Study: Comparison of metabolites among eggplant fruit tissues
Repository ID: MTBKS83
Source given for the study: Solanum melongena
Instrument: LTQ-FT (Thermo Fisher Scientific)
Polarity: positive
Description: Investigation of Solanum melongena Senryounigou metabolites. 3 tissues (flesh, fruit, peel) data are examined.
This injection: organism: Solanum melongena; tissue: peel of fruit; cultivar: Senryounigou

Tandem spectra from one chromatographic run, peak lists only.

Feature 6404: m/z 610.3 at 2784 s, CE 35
195.1 14
236.2 9
365.4 9
368.2 10
397.2 100
398.3 27
436.2 14
448.2 89
449.2 21
577.3 24

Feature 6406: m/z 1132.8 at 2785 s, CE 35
665.5 2
1043.6 4
1101.4 100
1102.6 4

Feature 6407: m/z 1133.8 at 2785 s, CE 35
1043.5 3
1044.5 2
1101.4 100
1102.5 45

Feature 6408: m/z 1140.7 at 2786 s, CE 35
1010.6 6
1053.7 4
1081.6 100
1082.6 49
1083.7 18
1084.7 6
1121.6 43
1122.7 19
1123.7 8
1124.8 3

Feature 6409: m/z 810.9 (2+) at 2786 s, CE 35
666.1 21
680.0 61
681.0 16
723.0 10
736.7 100
737.6 24
788.0 14
793.4 11
1164.6 21
1165.6 12

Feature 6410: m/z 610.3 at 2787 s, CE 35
195.2 15
365.3 12
368.3 10
396.5 15
397.3 97
398.3 29
436.2 14
448.2 100
449.3 27
577.3 28

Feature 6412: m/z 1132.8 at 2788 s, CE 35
665.4 2
1043.4 3
1083.7 2
1101.5 100
1102.6 5

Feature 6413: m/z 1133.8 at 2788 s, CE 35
1043.5 3
1101.5 100
1102.5 49

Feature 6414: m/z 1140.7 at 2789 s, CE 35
1010.6 6
1053.7 4
1081.6 100
1082.7 56
1083.7 23
1084.6 4
1111.5 3
1121.7 37
1122.7 23
1123.8 10

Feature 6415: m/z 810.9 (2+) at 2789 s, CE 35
666.5 12
680.1 58
681.0 13
722.7 15
736.6 100
737.6 23
788.2 18
1164.6 21
1165.6 11
1221.8 9

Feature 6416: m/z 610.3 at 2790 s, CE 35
195.1 13
365.3 14
368.4 15
396.5 13
397.3 94
398.3 24
436.2 12
448.3 100
449.3 24
577.3 21

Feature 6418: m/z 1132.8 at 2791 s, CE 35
1043.3 6
1101.4 100
1102.5 8
